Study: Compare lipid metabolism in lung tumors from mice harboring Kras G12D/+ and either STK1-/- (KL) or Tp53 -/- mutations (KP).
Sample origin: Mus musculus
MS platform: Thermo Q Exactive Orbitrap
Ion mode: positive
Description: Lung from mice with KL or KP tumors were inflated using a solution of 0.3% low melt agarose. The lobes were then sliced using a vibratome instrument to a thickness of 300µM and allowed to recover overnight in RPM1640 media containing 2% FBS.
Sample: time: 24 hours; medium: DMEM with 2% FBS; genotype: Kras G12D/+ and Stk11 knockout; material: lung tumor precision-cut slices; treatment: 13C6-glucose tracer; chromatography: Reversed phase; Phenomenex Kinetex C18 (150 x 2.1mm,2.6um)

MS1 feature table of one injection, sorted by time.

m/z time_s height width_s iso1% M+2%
771.647 666 8.3e5 4 - -
869.624 666 8.0e5 6 61 -
848.581 666 7.2e5 4 - -
805.536 666 4.7e6 4 - -
840.557 666 4.5e6 5 44 16
857.584 666 4.5e6 5 49 26
854.553 666 3.6e6 17 62 -
840.574 666 3.4e6 6 52 22
772.548 666 3.0e6 5 42 -
757.537 666 2.4e6 6 62 -
715.604 666 1.9e6 5 46 -
802.558 666 1.3e6 5 42 -
1424.064 666 1.1e6 2 74 -
607.508 666 8.9e5 5 - -
536.277 666 8.6e5 4 - -
867.617 666 7.7e5 5 - -
857.563 666 6.5e5 5 - -
589.518 667 4.8e6 4 38 -
793.547 667 3.0e6 5 60 -
802.537 667 2.8e6 6 50 -
816.574 667 2.7e6 5 63 -
709.584 667 2.4e6 4 - -
711.591 667 2.4e6 5 37 100
778.558 667 2.3e6 5 46 -
775.547 667 2.0e6 7 53 -
709.609 667 2.0e6 10 - -
799.547 667 1.6e6 4 - -
717.525 667 1.6e6 9 - -
707.578 667 1.5e6 3 - -
850.593 667 1.4e6 6 56 76
719.531 667 9.4e5 12 - -
895.568 667 9.2e5 4 - -
592.528 667 8.3e5 10 - -
867.594 667 6.1e5 6 - -
1033.733 667 1.8e6 4 58 25
723.539 667 1.8e6 3 41 -
761.532 667 1.2e6 3 - -
635.539 667 7.4e5 5 - -
769.547 668 3.2e6 4 34 -
1024.677 668 1.8e6 4 57 -
1229.771 668 1.7e6 5 60 -
790.537 668 1.4e6 3 41 108
717.611 668 9.2e5 4 - -
1042.738 668 7.8e5 6 - -
530.287 668 7.6e5 4 - -
924.269 668 7.2e5 3 - -
1405.072 668 6.2e5 4 - -
716.521 668 3.1e6 9 - -
1427.032 668 2.1e6 4 84 -
888.594 668 1.7e6 4 41 -
512.276 668 1.3e6 4 - -
768.544 668 1.2e6 3 - -
583.507 668 8.7e5 6 - -
1382.021 668 8.1e5 6 - -
614.549 668 7.5e5 2 - -
570.309 668 6.6e5 3 - -
1450.083 669 1.8e6 5 109 37
1472.047 669 1.4e6 4 78 -
1586.073 669 1.2e6 4 85 46
546.309 669 7.9e5 3 - -
659.511 669 7.5e5 8 65 -
596.582 669 5.5e6 6 24 23
727.598 669 4.9e6 6 68 -
765.585 669 1.9e6 5 - -
781.608 669 1.5e6 5 - -
602.602 669 9.5e5 7 - -
768.595 669 9.4e5 6 - -
1621.097 669 9.0e5 4 - -
1430.040 669 8.5e5 4 - -
1414.056 669 7.5e5 5 - -
838.594 669 7.0e5 7 - -
1530.070 669 6.4e5 3 - -
588.555 670 4.3e6 6 - -
784.618 670 3.6e6 6 53 90
726.595 670 3.0e6 6 - -
679.448 670 2.5e6 5 52 -
788.632 670 2.3e6 5 - -
586.548 670 2.2e6 7 - -
1412.050 670 2.0e6 6 - -
763.579 670 1.3e6 4 - -
1507.088 670 1.1e6 4 - -
600.596 670 8.5e5 3 62 -
798.665 670 8.0e5 5 - -
610.629 670 7.8e5 7 - -
607.619 670 7.1e5 9 - -
603.605 670 6.7e5 8 - -
771.513 670 6.2e6 6 - -
733.618 670 3.2e6 6 32 47
782.611 670 2.8e6 7 60 -
708.551 670 2.4e6 5 42 -
769.597 670 1.9e6 5 40 55
778.596 670 1.4e6 5 61 -
585.545 670 1.4e6 6 - -
608.622 670 1.3e6 6 - -
1518.125 670 1.0e6 5 70 83
760.584 670 9.6e5 6 - -
1510.099 670 8.6e5 3 68 -
761.572 670 6.3e5 4 - -
1504.076 671 5.7e6 5 72 46
1459.067 671 5.6e6 5 65 48
